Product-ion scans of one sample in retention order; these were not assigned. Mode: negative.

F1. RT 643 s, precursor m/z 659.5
(659.5 100)
(269.3 26)
(270.3 14)
(255.2 14)
(126.9 12)

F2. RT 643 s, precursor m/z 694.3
(636.5 100)
(172.8 68)
(116.9 65)
(126.9 54)
(303.2 54)

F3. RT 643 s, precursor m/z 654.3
(163.0 100)
(312.3 46)
(113.0 37)
(119.0 37)
(313.3 8)
(347.3 4)
(116.9 4)

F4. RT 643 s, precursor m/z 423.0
(365.2 100)

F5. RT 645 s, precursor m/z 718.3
(312.3 100)
(313.3 19)

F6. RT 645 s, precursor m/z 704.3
(642.6 100)
(643.6 57)
(644.6 21)
(641.6 21)
(312.3 10)

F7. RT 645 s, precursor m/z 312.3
(312.3 100)
(264.3 79)

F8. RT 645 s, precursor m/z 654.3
(163.0 100)
(312.3 54)
(119.0 44)
(113.0 16)
(313.3 8)

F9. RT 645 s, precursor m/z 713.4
(713.4 100)
(353.0 4)

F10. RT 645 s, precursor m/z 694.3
(636.5 100)

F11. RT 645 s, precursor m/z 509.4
(363.2 100)
(509.3 57)

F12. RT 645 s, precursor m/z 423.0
(365.2 100)

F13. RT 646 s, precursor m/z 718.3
(312.3 100)
(313.3 16)

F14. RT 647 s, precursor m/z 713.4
(713.4 100)
(363.1 5)
(649.4 5)
(682.4 4)

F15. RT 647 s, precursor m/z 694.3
(675.5 100)
(636.5 79)
(365.3 73)

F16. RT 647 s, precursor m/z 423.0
(365.2 100)

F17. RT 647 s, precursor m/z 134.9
(134.9 100)
(119.0 10)

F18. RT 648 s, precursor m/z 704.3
(642.6 100)
(643.6 33)
(641.6 15)
(312.3 11)
(644.6 8)

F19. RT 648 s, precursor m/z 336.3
(336.3 100)
(241.2 6)
(336.3 5)

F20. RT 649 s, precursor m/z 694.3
(126.9 100)
(116.9 67)

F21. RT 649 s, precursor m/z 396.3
(336.3 100)

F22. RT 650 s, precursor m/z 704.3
(642.6 100)
(643.6 41)
(641.6 21)
(312.3 21)
(644.6 20)
(645.6 6)
(126.9 6)
(300.3 5)

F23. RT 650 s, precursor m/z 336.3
(336.3 100)
(301.2 10)

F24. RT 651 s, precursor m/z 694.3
(650.5 100)

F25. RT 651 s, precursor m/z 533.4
(473.4 100)
(474.4 38)
(475.4 9)
(533.4 7)

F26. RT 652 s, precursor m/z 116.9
(116.9 100)
(100.9 31)

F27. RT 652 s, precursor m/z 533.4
(473.4 100)
(474.4 41)
(533.4 9)
(475.4 6)

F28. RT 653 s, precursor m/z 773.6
(773.6 100)
(126.9 44)
(301.2 43)
(773.5 29)
(302.2 22)
(255.2 20)
(116.9 19)
(130.9 19)
(277.2 19)
(771.4 19)
(491.3 14)
(281.1 12)
(281.3 12)

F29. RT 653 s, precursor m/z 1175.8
(1175.8 100)
(126.9 26)

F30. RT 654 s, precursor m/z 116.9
(116.9 100)
(100.9 48)

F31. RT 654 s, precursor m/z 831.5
(301.2 100)
(251.2 57)
(302.2 18)
(537.3 12)
(252.2 11)
(785.7 9)
(249.2 6)
(253.1 6)
(487.3 6)
(538.3 4)
(772.5 4)
(771.5 4)

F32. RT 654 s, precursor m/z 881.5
(301.2 100)
(302.2 21)
(537.3 11)

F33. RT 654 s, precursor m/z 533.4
(473.4 100)
(474.4 35)
(475.4 7)
(533.4 7)

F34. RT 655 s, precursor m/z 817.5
(255.2 100)
(281.2 89)
(301.2 72)
(251.2 51)
(491.3 23)
(282.3 19)
(755.6 19)
(302.2 17)
(256.2 16)
(756.6 12)
(517.3 10)
(537.3 10)
(817.5 9)
(487.3 8)
(252.2 7)
(492.3 6)
(126.9 6)
(303.2 5)
(757.6 5)
(235.1 5)
(253.1 5)
(524.7 4)

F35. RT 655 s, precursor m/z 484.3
(312.3 100)

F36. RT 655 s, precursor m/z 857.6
(857.5 100)
(797.5 66)
(305.2 53)
(301.2 39)
(798.5 39)
(255.2 33)
(235.1 32)
(302.2 31)
(323.2 25)
(275.2 24)
(779.5 24)
(126.9 21)
(324.2 17)
(511.3 15)
(848.0 14)
(799.6 14)
(276.2 12)
(233.2 12)

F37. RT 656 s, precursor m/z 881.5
(301.2 100)
(302.2 19)
(537.3 9)

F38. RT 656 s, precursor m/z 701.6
(641.6 100)
(642.6 45)
(643.6 14)

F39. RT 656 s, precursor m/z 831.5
(301.2 100)
(251.2 63)
(302.2 26)
(537.3 12)
(487.3 9)
(786.7 9)
(252.2 9)
(538.3 8)
(249.2 7)
(785.7 7)
(772.5 5)
(303.2 5)
(253.1 4)
(126.9 4)
(771.5 4)

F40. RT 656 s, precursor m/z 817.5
(255.2 100)
(281.2 90)
(301.2 59)
(251.2 37)
(282.3 26)
(755.6 22)
(256.2 20)
(491.3 19)
(302.2 16)
(756.6 13)
(252.2 13)
(537.3 7)
(235.1 7)
(126.9 7)
(771.5 7)
(492.3 6)
(817.5 6)
(815.6 6)
(249.2 5)
(253.1 4)
(517.3 4)
(254.1 4)

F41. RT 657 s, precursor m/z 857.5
(301.2 100)
(857.5 87)
(305.2 55)
(797.5 50)
(275.2 41)
(126.9 40)
(780.5 34)
(235.1 26)
(798.5 25)
(799.5 21)
(302.2 20)
(255.2 18)
(255.2 18)
(696.4 17)
(302.2 16)
(216.8 15)
(256.2 14)
(779.5 14)

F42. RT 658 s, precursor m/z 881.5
(301.2 100)
(302.2 20)
(537.3 9)
(538.3 4)

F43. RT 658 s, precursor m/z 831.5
(301.2 100)
(251.2 66)
(249.2 29)
(302.2 28)
(785.7 20)
(537.3 16)
(786.7 13)
(303.2 10)
(771.5 8)
(235.1 8)
(487.3 8)
(252.2 6)
(538.3 5)
(787.7 5)
(787.7 5)

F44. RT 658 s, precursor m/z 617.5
(363.2 100)
(531.4 76)
(601.5 71)
(532.4 44)
(617.5 35)
(602.5 32)
(364.2 23)
(603.5 12)
(533.4 10)
(261.6 5)
(601.4 4)

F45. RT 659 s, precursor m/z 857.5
(857.5 100)
(301.2 83)
(275.2 72)
(255.2 55)
(797.5 31)
(302.2 30)

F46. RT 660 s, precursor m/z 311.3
(311.3 100)
(274.9 4)
(311.2 3)

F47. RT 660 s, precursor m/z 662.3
(617.5 100)
(618.5 46)
(363.2 34)
(531.4 22)
(601.5 17)
(532.4 15)
(602.4 10)
(251.2 10)
(531.8 9)

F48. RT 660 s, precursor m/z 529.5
(529.5 100)
(527.4 18)
(153.1 12)

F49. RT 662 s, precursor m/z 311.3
(311.3 100)
(126.9 2)

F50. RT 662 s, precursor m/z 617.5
(363.2 100)
(531.4 84)
(601.4 78)
(602.5 34)
(617.5 28)
(532.4 27)
(364.2 23)
(533.4 16)
(311.3 11)
(603.5 11)
(301.2 8)
(365.2 7)
(432.5 7)
(364.0 6)

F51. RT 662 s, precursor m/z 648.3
(140.1 100)

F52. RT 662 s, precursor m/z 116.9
(116.9 100)
(100.9 38)

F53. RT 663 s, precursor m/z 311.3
(311.3 100)
(221.1 4)
(311.2 4)
(311.3 2)

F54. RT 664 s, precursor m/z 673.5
(673.5 100)
(282.3 35)
(283.3 34)
(612.3 16)
(269.3 15)
(284.3 13)
(671.5 12)
(116.9 10)

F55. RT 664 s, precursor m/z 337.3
(337.3 100)
(241.2 6)

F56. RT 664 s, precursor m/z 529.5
(529.5 100)
(528.4 13)

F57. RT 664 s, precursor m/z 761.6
(116.9 100)
(761.6 25)
(117.9 18)
(161.1 17)
(329.3 8)
(118.9 8)
(126.9 5)
(330.3 4)

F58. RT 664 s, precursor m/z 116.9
(116.9 100)
(100.9 42)

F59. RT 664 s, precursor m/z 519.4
(473.4 100)
(474.4 34)
(475.4 10)

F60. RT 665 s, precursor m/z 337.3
(337.3 100)
(336.3 5)
(336.3 4)

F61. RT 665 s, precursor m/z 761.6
(116.9 100)
(761.6 38)
(117.9 18)
(161.1 16)
(329.3 16)
(126.9 5)

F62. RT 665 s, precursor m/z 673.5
(673.5 100)
(116.9 31)
(671.5 17)
(282.3 15)
(613.3 15)

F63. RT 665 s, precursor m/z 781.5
(253.2 100)
(249.2 97)
(254.2 31)
(489.3 31)
(250.2 30)
(251.2 24)
(701.5 15)
(126.9 14)
(490.3 11)
(235.1 10)
(486.3 10)
(721.5 10)
(702.5 9)
(487.3 7)
(485.3 6)
(473.4 6)
(474.4 6)
(178.2 5)
(491.3 5)
(252.2 5)

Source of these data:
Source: Asparagopsis taxiformis
Acquired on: Bruker timsTOF
Preparation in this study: Freeze-dried biomass extracted with DCM:MeOH 2:1, fractionated by VLC (B', D', F', H', I'); Kinetex C18 reversed phase, water/acetonitrile with formic acid gradient, timsTOF Pro 2, negative ESI, DDA.
Run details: time: Winter; sampling year: 2022; material: gametophyte thalli; chromatography: Reversed phase; Phenomenex Kinetex C18 (50 x 2.1mm,1.7um); temp: 21
Project: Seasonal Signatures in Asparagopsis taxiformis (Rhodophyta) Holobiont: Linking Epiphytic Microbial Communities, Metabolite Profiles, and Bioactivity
